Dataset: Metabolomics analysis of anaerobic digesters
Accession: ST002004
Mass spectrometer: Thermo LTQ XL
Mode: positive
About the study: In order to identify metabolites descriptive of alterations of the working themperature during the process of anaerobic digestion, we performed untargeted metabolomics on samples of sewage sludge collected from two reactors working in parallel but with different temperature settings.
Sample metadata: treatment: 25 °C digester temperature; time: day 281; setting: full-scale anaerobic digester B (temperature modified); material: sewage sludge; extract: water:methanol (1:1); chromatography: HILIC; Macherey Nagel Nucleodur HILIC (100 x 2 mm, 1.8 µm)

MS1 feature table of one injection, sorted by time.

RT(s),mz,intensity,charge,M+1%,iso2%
822,384.082,4.4e4,-,-,-
822,326.068,3.5e4,-,-,-
822,104.107,2.6e4,-,-,-
822,240.015,2.4e4,-,-,-
822,317.989,1.8e4,-,-,-
822,213.934,1.5e4,-,-,-
822,201.020,1.2e4,-,-,-
822,162.989,9.3e3,-,-,-
822,191.022,8.6e3,-,-,-
822,180.978,4.1e5,-,-,-
822,325.072,2.7e4,-,-,-
822,242.087,1.8e4,-,-,-
822,280.953,8.8e3,-,-,-
823,163.132,8.1e3,-,-,-
825,268.103,1.6e4,-,-,-
825,96.922,1.5e4,-,-,-
825,81.520,1.3e4,-,-,-
825,274.273,1.2e4,-,-,-
825,159.015,1.2e4,-,-,-
825,200.033,1.1e4,-,-,-
825,455.347,1.1e4,-,-,-
825,344.984,8.2e3,-,-,-
826,294.929,4.1e4,-,-,-
826,325.072,2.7e4,-,-,-
826,420.970,1.8e4,-,-,-
826,274.187,1.3e4,-,-,-
826,258.971,1.0e4,-,-,-
826,420.279,8.9e3,-,-,-
826,307.487,8.7e3,-,-,-
827,436.944,1.7e4,-,-,-
827,296.927,1.0e4,-,-,-
827,267.171,8.4e3,-,-,-
828,165.109,2.3e5,-,-,-
828,240.999,1.4e5,-,-,-
828,164.106,7.1e4,-,-,-
828,98.975,4.1e4,-,-,-
828,286.121,1.4e4,-,-,-
829,158.012,2.3e5,-,-,-
829,197.955,1.1e4,-,-,-
830,364.091,1.7e4,-,-,-
830,80.993,1.5e4,-,-,-
830,184.045,1.4e4,-,-,-
831,158.985,2.7e4,-,-,-
831,143.994,1.2e4,-,-,-
831,194.699,8.1e3,-,-,-
832,164.117,2.3e4,-,-,-
835,164.079,1.1e4,-,-,-
836,325.072,3.1e4,-,-,-
836,139.991,1.2e4,-,-,-
836,80.947,1.1e4,-,-,-
836,60.057,9.9e3,-,-,-
836,199.180,8.9e3,-,-,-
836,289.113,8.9e3,-,-,-
837,200.026,7.6e4,-,-,-
837,260.196,1.7e4,-,-,-
837,151.096,1.3e4,-,-,-
837,98.975,1.9e4,-,-,-
837,155.154,1.1e4,-,-,-
838,112.895,2.5e4,-,-,-
838,118.086,2.4e4,-,-,-
838,309.098,2.4e4,-,-,-
838,200.033,1.1e4,-,-,-
838,217.104,8.4e3,-,-,-
839,164.106,9.3e4,-,-,-
839,200.018,4.2e4,-,-,-
839,64.015,2.8e4,-,-,-
839,146.094,1.7e4,-,-,-
839,193.143,1.1e4,-,-,-
840,81.987,5.1e4,-,-,-
840,551.354,1.3e4,-,-,-
841,207.158,1.2e4,-,-,-
841,257.967,9.4e3,-,-,-
842,268.097,2.9e4,1,30,-
842,177.006,1.2e4,-,-,-
842,201.020,1.1e4,-,-,-
842,344.984,1.0e4,-,-,-
842,130.057,8.5e3,-,-,-
843,101.070,4.5e4,-,-,-
843,163.132,8.8e3,-,-,-
844,180.978,2.9e5,-,-,-
844,60.063,3.4e4,-,-,-
844,105.042,2.7e4,-,-,-
844,98.975,2.3e4,-,-,-
844,166.114,1.8e4,-,-,-
844,199.001,1.2e4,-,-,-
844,324.061,1.1e4,-,-,-
845,158.996,3.6e5,-,-,-
845,325.072,2.1e4,-,-,-
845,164.079,1.8e4,-,-,-
845,198.950,1.7e4,-,-,-
846,105.042,3.5e4,-,-,-
846,185.021,1.1e4,-,-,-
847,165.109,2.7e5,1,6,-
847,199.180,1.1e4,-,-,-
847,184.971,1.1e4,-,-,-
847,339.970,1.0e4,-,-,-
847,243.287,1.0e4,-,-,-
848,287.116,1.1e5,-,-,-
848,146.980,1.3e4,-,-,-
848,524.305,1.2e4,-,-,-
